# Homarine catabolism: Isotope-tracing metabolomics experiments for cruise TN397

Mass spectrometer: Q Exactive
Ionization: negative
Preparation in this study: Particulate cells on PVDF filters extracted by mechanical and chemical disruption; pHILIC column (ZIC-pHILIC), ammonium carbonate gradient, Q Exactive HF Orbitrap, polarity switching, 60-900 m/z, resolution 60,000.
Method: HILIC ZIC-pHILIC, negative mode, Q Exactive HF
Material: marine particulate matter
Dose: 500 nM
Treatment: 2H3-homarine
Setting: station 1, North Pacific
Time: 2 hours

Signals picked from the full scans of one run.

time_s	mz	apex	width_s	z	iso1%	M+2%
1077	151.0617	1.0e5	5	-	-	-
1077	135.0667	9.9e4	9	-	-	-
1077	169.0513	7.1e4	22	-	-	-
1077	204.0887	6.5e4	66	-	-	-
1077	155.0356	6.3e4	20	-	-	-
1077	199.0621	5.9e4	27	-	-	-
1077	196.0624	5.7e4	31	-	-	-
1077	199.0734	5.5e4	33	-	-	-
1077	118.0037	5.4e4	36	-	-	-
1077	176.0824	5.2e4	11	-	-	-
1077	153.0298	4.8e4	10	-	-	-
1077	96.0193	4.8e4	7	-	-	-
1077	148.0620	4.8e4	21	-	-	-
1077	190.0617	4.7e4	5	-	-	-
1077	170.0467	4.6e4	10	-	-	-
1077	164.0652	4.5e4	24	-	-	-
1077	127.0140	4.5e4	38	-	-	-
1077	232.0841	4.3e4	18	-	-	-
1077	109.0033	3.7e4	8	-	-	-
1078	76.9869	3.8e5	7	-	-	-
1078	96.0556	1.8e5	102	-	-	-
1078	140.0456	1.3e5	21	-	-	-
1078	115.0503	5.6e4	100	-	-	-
1078	141.0296	5.3e4	38	-	-	-
1078	112.0506	3.7e4	8	-	-	-
1079	146.0544	8.0e4	28	-	-	-
1079	157.0114	4.8e4	12	-	-	-
1079	168.0409	4.7e4	12	-	-	-
1079	168.0771	4.7e4	16	-	-	-
1079	178.0729	3.9e4	8	-	-	-
1079	61.0271	8.5e4	8	-	-	-
1080	92.9588	6.5e4	59	-	-	-
1080	85.0032	5.3e4	64	-	-	-
1080	113.0235	4.3e4	9	-	-	-
1080	151.0392	4.0e4	16	-	-	-
1082	84.0444	5.1e4	28	-	-	-
1085	91.0210	2.1e5	19	-	-	-
1085	180.0774	5.2e4	16	-	-	-
1085	61.0431	4.2e4	7	-	-	-
1085	103.0291	3.7e4	22	-	-	-
1086	80.9157	1.5e5	14	-	-	-
1086	78.9178	1.4e5	6	-	-	-
1086	134.8937	1.4e5	6	-	-	-
1086	172.0510	5.3e4	16	-	-	-
1086	176.0573	4.5e4	32	-	-	-
1087	136.9391	2.1e5	5	-	-	-
1087	98.9548	1.6e5	7	-	-	-
1087	117.0195	9.8e4	7	-	-	-
1088	107.0368	7.7e4	7	-	-	-
1088	177.0412	4.0e4	13	-	-	-
1088	229.0844	3.7e4	23	-	-	-
1089	200.0938	8.0e4	67	-	-	-
1089	208.9496	4.2e4	25	-	-	-
1090	94.9632	5.6e4	47	-	-	-
1091	61.0271	8.5e4	38	-	-	-
1091	102.0550	5.3e4	21	-	-	-
1092	119.0353	5.2e4	57	-	-	-
1092	213.0888	4.8e4	13	-	-	-
1092	93.0196	4.3e4	20	-	-	-
1092	143.0705	3.8e4	12	-	-	-
1093	256.9467	4.4e4	13	-	-	-
1093	111.0189	2.3e5	81	-	-	-
1093	137.0540	6.1e4	27	-	-	-
1093	96.0192	5.3e4	11	-	-	-
1093	170.0466	4.8e4	19	-	-	-
1093	237.0892	4.1e4	11	-	-	-
1093	112.0030	3.8e4	28	-	-	-
1094	228.0888	6.6e4	8	-	-	-
1094	162.0302	6.1e4	38	-	-	-
1094	114.0550	5.1e4	16	-	-	-
1094	84.0444	5.0e4	37	-	-	-
1095	158.0465	1.2e5	15	-	-	-
1095	108.0324	4.0e4	8	-	-	-
1097	61.0171	3.9e5	7	-	-	-
1097	155.0455	4.7e4	26	-	-	-
1098	108.0557	1.4e5	87	-	-	-
1098	119.0241	1.4e5	16	-	-	-
1098	85.0396	5.5e4	21	-	-	-
1098	115.0058	4.0e4	33	-	-	-
1099	176.0823	5.9e4	22	-	-	-
1099	243.1000	4.0e4	8	-	-	-
1099	207.9532	4.0e4	7	-	-	-
1100	148.0621	4.5e4	21	-	-	-
1100	113.0234	4.0e4	9	-	-	-
1103	168.0409	4.7e4	27	-	-	-
1103	93.0198	4.1e4	8	-	-	-
1104	186.0780	2.3e5	45	-	-	-
1104	136.9392	2.0e5	4	-	-	-
1104	98.9548	1.9e5	8	-	-	-
1104	134.8937	1.3e5	5	-	-	-
1104	141.0007	9.2e4	30	-	-	-
1104	135.0191	5.9e4	22	-	-	-
1104	68.0243	5.6e4	18	-	-	-
1104	190.0617	4.1e4	29	-	-	-
1104	149.0714	4.0e4	7	-	-	-
1105	108.0386	1.1e5	18	-	-	-
1105	194.9055	6.6e4	20	-	-	-
1105	121.0590	5.1e4	15	-	-	-
1105	82.9598	5.0e4	37	-	-	-
1106	109.0033	4.3e4	35	-	-	-
1106	218.0679	3.8e4	8	-	-	-
1107	205.1595	6.9e4	43	-	-	-
1107	208.9496	4.6e4	14	-	-	-
1109	214.0804	8.7e4	36	-	-	-
1111	200.0574	6.2e4	58	-	-	-
1111	164.0652	4.8e4	6	-	-	-
1111	141.0661	3.9e4	41	-	-	-
1112	135.0384	5.1e4	20	-	-	-
1112	114.0550	4.5e4	22	-	-	-
1113	155.0456	5.9e4	5	-	-	-
1114	111.0189	2.1e5	38	-	-	-
1114	142.0402	6.5e4	40	-	-	-
1114	96.0192	5.5e4	6	-	-	-
1114	131.0434	4.5e4	5	-	-	-
1115	155.0356	5.5e4	25	-	-	-
1115	176.0824	5.0e4	22	-	-	-
1115	226.9022	5.0e4	21	-	-	-
1116	116.0788	3.7e4	8	-	-	-
1117	225.0891	6.1e4	43	-	-	-
1117	93.0447	5.0e4	11	-	-	-
1119	109.9410	5.0e4	30	-	-	-
1119	256.9468	4.5e4	18	-	-	-
1119	199.0735	3.9e4	18	-	-	-
1119	80.9157	1.6e5	11	-	-	-
1119	201.0779	1.0e5	18	-	-	-
1119	199.0621	5.6e4	18	-	-	-
1119	132.0387	4.3e4	16	-	-	-
1119	80.0107	4.2e4	13	-	-	-
1120	89.0134	1.9e5	33	-	-	-
1120	230.1048	3.7e4	7	-	-	-
1121	226.0733	4.4e4	10	-	-	-
1123	185.0463	4.9e4	6	-	-	-
1123	147.0556	4.6e4	18	-	-	-
1123	117.0911	4.5e4	8	-	-	-
1123	211.0734	3.7e4	8	-	-	-
1125	124.0506	3.2e5	5	-	-	-
1125	94.0036	1.5e5	19	-	-	-
1125	137.0541	6.6e4	34	-	-	-
1127	61.9982	8.8e4	7	-	-	-
1128	180.0774	5.1e4	18	-	-	-
1128	127.0140	4.2e4	18	-	-	-
1128	164.0652	4.1e4	6	-	-	-
1129	93.0447	5.5e4	31	-	-	-
1129	122.0714	4.3e4	23	-	-	-
1130	138.9313	1.9e5	11	-	-	-
1131	78.9579	1.5e5	11	-	-	-
1131	61.0041	5.4e4	24	-	-	-
1131	102.0550	5.1e4	31	-	-	-
1132	124.0506	3.6e5	8	-	-	-
1132	136.9392	1.4e5	9	-	-	-
1132	134.8937	7.8e4	7	-	-	-
1132	112.0142	5.8e4	106	-	-	-
1132	143.0705	4.3e4	18	-	-	-
1132	229.0844	4.0e4	10	-	-	-
1132	112.0030	4.0e4	5	-	-	-
1132	241.0842	3.7e4	7	-	-	-
1133	61.0054	4.8e4	6	-	-	-
1133	167.9267	3.9e4	11	-	-	-
1134	61.0270	8.2e4	26	-	-	-
1134	191.0934	8.2e4	10	-	-	-
1134	119.0353	6.5e4	14	-	-	-
1134	176.0572	5.8e4	26	-	-	-
1134	146.0463	4.1e4	22	-	-	-
1134	182.0566	4.0e4	6	-	-	-
1135	61.0011	4.0e5	14	-	-	-
1135	107.0369	8.2e4	5	-	-	-
1136	243.1000	3.7e4	8	-	-	-
1138	157.0114	5.4e4	24	-	-	-
1138	61.0091	5.3e4	28	-	-	-
1138	150.9587	5.1e4	33	-	-	-
1138	256.9467	4.1e4	33	-	-	-
1139	124.0506	3.0e5	4	-	-	-
1139	129.0912	1.5e5	134	-	-	-
1139	61.0271	1.0e5	19	-	-	-
1140	158.0716	7.1e4	78	-	-	-
1142	132.0387	3.8e4	6	-	-	-
1143	112.0506	4.3e4	18	-	-	-
1143	80.0107	4.3e4	8	-	-	-
1143	99.0441	4.0e4	12	-	-	-
1144	96.0080	1.4e5	34	-	-	-
1144	135.0384	5.8e4	15	-	-	-
1144	155.0454	4.2e4	7	-	-	-
1144	102.0187	4.0e4	6	-	-	-
1144	117.0911	3.8e4	27	-	-	-
1145	84.0273	1.0e5	18	-	-	-
1145	125.0711	5.4e4	106	-	-	-
1145	112.9846	4.5e4	30	-	-	-
1145	172.0707	3.9e4	6	-	-	-
1146	61.9970	4.2e5	5	-	-	-
1149	196.0625	5.9e4	68	-	-	-
1149	92.0131	3.7e4	10	-	-	-
1150	61.0046	6.1e4	13	-	-	-
1150	96.0193	5.3e4	39	-	-	-
1150	114.0551	4.4e4	45	-	-	-
1151	137.0347	1.9e5	28	-	-	-
1151	61.0359	9.2e4	12	-	-	-
1151	93.0003	6.5e4	36	-	-	-
1151	143.0355	5.8e4	67	-	-	-
1151	155.0356	5.1e4	16	-	-	-
1151	61.0096	4.7e4	24	-	-	-
